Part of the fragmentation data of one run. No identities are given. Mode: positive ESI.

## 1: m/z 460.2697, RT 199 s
83.055 61
84.087 99
86.105 96
91.061 67
107.093 332
119.090 999
120.095 206
133.068 83
135.084 289
281.142 83
414.206 75
415.212 205
432.218 540
433.221 93

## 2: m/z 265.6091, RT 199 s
86.103 469
91.062 796
105.077 369
107.091 999
110.983 473
119.094 819
128.992 639
135.085 606
154.948 582
172.957 938
180.959 412
184.077 653
198.974 635
240.107 455

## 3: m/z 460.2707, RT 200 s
79.063 108
85.036 51
86.104 71
91.061 263
93.075 65
107.092 306
119.070 67
119.091 999
135.089 159
184.075 71
414.203 65
432.216 354
433.218 127
460.275 72

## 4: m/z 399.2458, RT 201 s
79.061 25
81.078 22
83.092 26
84.088 27
85.035 999
86.039 54
121.108 21
144.106 29
399.247 642

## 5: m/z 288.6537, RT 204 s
79.061 226
81.076 209
86.104 441
102.096 287
104.115 494
125.005 776
131.006 287
136.936 472
140.990 218
172.958 424
184.077 999
190.965 246
214.946 198
216.980 421

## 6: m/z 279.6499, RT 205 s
81.077 423
86.103 838
95.092 228
98.991 215
104.114 999
112.997 265
125.004 428
131.006 266
136.937 420
154.946 590
172.957 490
184.077 996
190.967 693
216.982 370

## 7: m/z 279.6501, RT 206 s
79.062 340
81.077 678
86.104 993
104.113 979
112.998 215
125.005 398
136.936 664
154.945 443
172.958 782
180.961 250
184.078 999
190.966 640
198.972 464
216.982 302

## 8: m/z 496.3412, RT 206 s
86.103 452
87.107 21
98.991 82
104.114 75
125.005 452
143.015 28
184.077 999
185.081 49
496.341 77

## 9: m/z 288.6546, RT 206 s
86.104 504
98.989 298
104.113 848
113.000 187
118.928 360
125.005 687
131.005 197
136.936 920
154.948 288
172.956 627
184.078 999
190.964 476
216.981 365
240.103 243

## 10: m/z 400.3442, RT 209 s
84.089 29
85.035 999
86.039 28
144.105 45
341.269 47
398.243 813
400.343 169

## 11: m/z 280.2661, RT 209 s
81.077 999
86.103 550
93.076 345
95.092 472
104.113 584
118.925 363
125.002 271
136.934 556
149.029 320
154.947 561
172.956 852
184.079 391
190.967 864
210.927 271

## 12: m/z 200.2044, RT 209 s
88.083 161
102.098 105
107.030 117
108.965 76
113.963 144
131.974 85
133.101 76
155.969 76
158.969 108
169.110 76
169.988 105
170.969 88
176.986 217
200.206 999

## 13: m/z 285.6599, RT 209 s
86.102 561
104.113 999
118.927 134
125.005 378
131.006 370
136.936 275
149.017 246
154.945 318
172.957 275
184.077 434
190.968 420
208.979 186
216.987 217
228.982 145

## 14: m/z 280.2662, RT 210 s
79.062 255
81.077 310
86.103 243
95.092 158
104.113 142
118.928 227
125.004 182
136.937 478
149.032 168
154.947 999
172.957 763
184.082 226
190.967 734
240.101 191

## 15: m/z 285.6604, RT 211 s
86.103 361
92.052 178
104.114 999
112.995 547
125.004 218
131.008 270
139.032 174
154.946 718
172.955 369
174.909 163
180.959 178
184.074 361
190.967 983
216.982 428

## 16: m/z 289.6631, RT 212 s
86.105 183
98.991 225
104.113 999
112.997 205
125.006 343
136.937 415
154.949 198
172.955 571
180.961 178
184.078 377
190.967 352
198.973 243
216.984 245
240.098 221

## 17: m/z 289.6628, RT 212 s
86.104 626
102.097 211
104.113 814
118.926 360
125.004 480
131.006 266
136.937 373
149.017 289
172.954 308
180.961 311
184.077 999
188.927 224
190.967 781
198.972 509

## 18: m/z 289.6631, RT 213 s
86.102 700
98.993 225
104.113 999
110.983 221
125.006 909
136.936 631
149.018 307
154.947 221
172.956 774
184.073 843
190.965 569
198.969 369
199.940 258
216.980 336

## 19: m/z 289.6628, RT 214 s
86.105 317
91.059 249
98.990 307
104.114 901
125.006 244
131.007 249
136.938 887
154.944 580
172.954 273
184.076 999
190.970 629
198.972 429
228.983 351
240.101 234

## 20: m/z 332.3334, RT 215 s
81.079 33
91.061 999
92.064 48
240.273 322
332.334 308

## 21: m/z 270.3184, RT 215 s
83.100 100
98.978 65
104.113 111
106.034 72
133.106 65
136.937 235
136.997 78
154.948 96
172.955 282
179.064 82
188.953 70
190.935 70
190.961 96
270.321 999

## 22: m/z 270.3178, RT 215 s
79.061 109
85.107 89
96.096 92
105.074 142
134.074 126
136.936 251
137.949 89
154.946 391
169.057 95
172.952 195
176.000 120
190.966 234
208.976 106
270.319 999

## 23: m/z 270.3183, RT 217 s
79.060 206
86.101 140
107.084 167
118.927 222
119.092 190
136.938 451
139.004 171
154.947 575
156.917 171
160.995 148
172.958 354
190.966 385
216.977 128
270.317 999

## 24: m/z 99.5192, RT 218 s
74.946 296
81.962 82
82.073 280
86.946 121
87.013 176
88.011 922
88.032 104
89.009 494
90.953 110
92.953 269
97.018 999
98.017 225

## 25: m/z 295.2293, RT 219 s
81.040 169
81.076 999
93.076 225
105.052 193
105.073 160
107.095 156
109.108 193
120.095 152
133.080 221
136.936 349
151.118 213
154.946 309
184.078 337
267.921 180

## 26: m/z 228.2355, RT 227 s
88.083 267
95.957 70
102.097 76
116.115 106
128.149 70
130.130 104
130.984 70
131.096 104
144.143 99
149.019 72
171.152 72
187.955 66
214.954 68
228.236 999

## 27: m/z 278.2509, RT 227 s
79.061 460
81.077 999
82.077 196
91.059 236
93.079 210
95.091 982
109.108 153
119.092 236
136.939 163
149.031 213
156.897 243
172.957 270
192.914 156
210.926 373

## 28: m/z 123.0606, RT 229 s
78.042 306
80.057 951
84.970 100
89.003 86
96.048 172
98.999 129
105.076 120
116.979 86
123.062 999

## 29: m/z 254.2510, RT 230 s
79.062 256
81.077 240
83.056 228
83.092 663
86.066 468
93.077 851
97.107 500
105.048 320
111.090 220
116.972 296
121.106 304
128.112 340
219.213 268
254.248 999

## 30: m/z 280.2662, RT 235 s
79.061 409
81.077 999
83.092 467
91.061 206
93.076 324
95.093 848
97.110 119
100.081 118
105.075 210
107.092 115
109.106 287
119.092 160
263.240 244
280.265 189

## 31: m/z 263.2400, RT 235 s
81.076 999
91.041 102
91.060 166
93.074 339
95.091 136
107.008 98
115.970 173
116.011 128
124.006 207
136.086 166
170.969 102
176.917 109
190.988 132
210.123 98

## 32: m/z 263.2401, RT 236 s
81.078 999
83.056 208
85.091 87
93.076 292
94.076 84
95.090 214
104.070 87
107.092 99
121.109 354
172.079 127
179.186 87
189.080 96
228.134 149
263.238 199

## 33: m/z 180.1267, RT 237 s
81.073 999
83.983 446
99.041 540
115.001 567
122.065 405
126.095 446
128.008 567
134.019 810
153.970 419
166.058 513
168.100 567
168.822 742
174.012 405
178.125 675

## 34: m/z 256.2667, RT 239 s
81.082 13
85.107 17
88.082 89
97.072 15
97.109 16
102.099 106
116.113 19
122.109 13
144.142 13
158.158 16
186.185 13
200.207 14
253.944 16
256.266 999

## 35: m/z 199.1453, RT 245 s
79.061 259
106.970 209
108.024 202
127.982 221
128.010 209
134.017 215
168.080 266
174.974 999
177.042 259
178.797 209
178.860 202
187.800 228
189.046 228
195.004 234

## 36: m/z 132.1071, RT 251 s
79.994 94
84.997 114
86.103 999
88.011 140
89.009 120
89.042 107
95.056 81
97.016 357
106.023 324
107.016 84
108.017 140
115.968 221
116.023 107
126.973 114

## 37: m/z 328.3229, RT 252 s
85.109 102
95.091 114
98.989 149
105.051 94
133.107 227
155.042 110
184.204 90
186.224 447
187.223 110
201.084 125
220.914 114
246.890 172
326.263 149
326.380 999

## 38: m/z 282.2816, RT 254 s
79.061 366
81.077 754
83.056 278
83.092 999
86.068 268
93.077 719
95.092 447
97.071 230
97.108 355
100.083 275
107.091 210
121.107 241
135.122 208
282.282 446

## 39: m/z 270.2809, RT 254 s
81.076 175
85.072 110
88.081 138
117.994 85
134.997 85
140.965 106
141.032 158
149.032 134
171.018 130
173.920 89
177.892 97
228.245 191
249.114 126
270.281 999

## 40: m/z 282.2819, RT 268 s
79.063 465
81.076 999
83.092 534
85.111 281
86.067 465
91.062 281
93.076 465
95.090 553
100.080 239
107.092 493
112.120 331
135.120 239
265.259 373
282.280 599

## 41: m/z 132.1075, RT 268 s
86.103 999
87.107 100
88.013 88
89.012 94
90.008 97
97.015 839
98.014 366
101.953 85
106.018 285
107.018 260
115.970 332
116.977 100
117.965 247
126.968 85

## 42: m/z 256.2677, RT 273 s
84.957 85
85.108 119
88.082 85
92.957 85
102.095 128
135.007 102
156.891 102
172.912 140
173.078 85
214.221 106
215.074 111
218.941 94
252.953 94
256.266 999

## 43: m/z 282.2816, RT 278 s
81.077 941
83.093 999
84.087 308
86.065 246
91.061 291
95.093 616
97.073 416
97.114 208
111.084 187
111.122 196
121.111 296
135.125 187
247.249 308
265.260 162

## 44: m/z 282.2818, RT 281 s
79.063 268
81.077 695
83.056 198
83.093 779
86.067 187
95.091 664
97.072 265
97.110 343
100.082 223
108.098 279
114.100 251
167.144 195
247.242 181
282.281 999

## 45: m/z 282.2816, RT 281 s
79.062 541
81.077 341
83.094 999
86.068 354
93.075 515
95.093 221
100.082 297
105.051 172
107.091 187
109.108 232
123.086 159
135.123 156
247.248 320
282.279 453

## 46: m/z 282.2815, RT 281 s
79.062 874
81.077 644
83.092 874
86.068 255
91.062 281
93.076 636
95.093 593
97.107 238
100.081 424
111.086 242
121.108 260
125.101 251
265.258 242
282.281 999

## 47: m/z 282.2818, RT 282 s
79.062 450
81.081 454
83.093 348
86.069 426
93.079 399
95.090 237
97.072 269
100.080 269
109.107 245
123.122 225
142.132 194
150.141 229
156.144 221
282.283 999

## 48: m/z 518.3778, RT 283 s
104.113 93
147.121 199
173.041 219
249.072 783
250.073 88
305.133 724
306.136 132
361.194 999
362.200 263
417.259 399
418.254 96
473.327 214
474.317 88
518.373 109

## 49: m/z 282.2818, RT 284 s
79.061 666
81.078 761
82.072 252
83.090 352
84.088 285
85.106 342
88.081 276
93.075 390
95.091 319
97.071 404
100.082 300
247.246 309
265.253 328
282.285 999

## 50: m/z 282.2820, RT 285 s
79.063 398
81.078 999
83.094 700
86.066 390
95.091 501
97.072 263
97.097 255
107.094 235
109.109 227
111.084 410
181.161 227
247.243 438
265.253 247
282.281 752

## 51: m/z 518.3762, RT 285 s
147.122 165
173.042 293
210.991 48
249.034 66
249.071 999
250.076 125
305.129 600
306.140 103
361.197 749
362.200 78
417.255 435
418.259 96
473.316 228
516.363 71

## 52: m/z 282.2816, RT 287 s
79.061 315
81.076 380
83.056 148
83.092 538
86.069 213
86.106 136
93.077 377
95.093 164
97.071 130
121.108 167
149.139 136
265.252 189
266.259 155
282.282 999

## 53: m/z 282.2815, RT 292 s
79.063 567
81.077 600
83.094 999
85.073 215
86.068 258
91.060 236
93.076 187
95.093 326
97.070 255
97.106 263
109.107 185
121.106 193
128.112 215
282.281 600

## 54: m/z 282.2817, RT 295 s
79.063 357
81.077 999
83.092 812
86.067 240
93.077 305
95.092 910
97.074 305
107.090 187
111.086 191
119.089 179
121.104 374
135.121 670
156.146 171
265.249 171

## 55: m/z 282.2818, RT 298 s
79.061 174
80.058 136
81.076 507
83.093 999
84.096 149
93.077 479
97.070 130
97.104 238
100.080 149
105.080 143
107.092 260
110.102 159
121.108 178
135.130 120

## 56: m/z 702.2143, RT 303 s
91.064 667
149.047 140
225.046 999
226.046 145
268.981 138
281.053 140
285.013 609
299.066 644
300.063 143
301.061 154
355.070 187
356.070 199
359.027 264
429.090 158

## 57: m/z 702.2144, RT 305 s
91.064 658
167.060 365
223.066 250
225.048 769
283.032 217
284.031 172
285.012 435
286.007 187
299.061 999
300.067 298
343.004 190
355.072 379
360.034 192
429.093 279

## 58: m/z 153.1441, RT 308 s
82.061 134
125.109 120
153.143 999

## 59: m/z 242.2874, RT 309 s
79.007 79
113.022 130
129.053 127
130.055 79
137.060 82
145.048 62
147.042 89
169.083 100
169.134 45
173.965 100
180.069 86
184.093 89
242.286 999

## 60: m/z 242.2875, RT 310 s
95.024 85
111.044 102
113.024 168
125.076 76
127.038 76
129.052 394
130.058 56
133.029 72
147.039 76
148.046 59
169.090 92
200.100 105
223.151 92
242.287 999

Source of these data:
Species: Mus musculus
Acquired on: impact
Preparation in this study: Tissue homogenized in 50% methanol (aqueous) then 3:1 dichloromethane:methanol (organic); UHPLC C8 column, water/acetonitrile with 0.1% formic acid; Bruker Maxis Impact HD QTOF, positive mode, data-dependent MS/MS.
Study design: Mouse ears were infected intradermally with Leishmania major or left uninfected, and tissue from the lesion center and the surrounding edge was collected 8 weeks later. The study asks how infection changes host tissue metabolite profiles, mainly glycerophosphocholines.
Material: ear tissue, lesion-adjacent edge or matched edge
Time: 8 weeks post-infection
Treatment: uninfected control
Extract: aqueous (50% methanol)
Dataset: Leishmania major ear infection Apr 2017
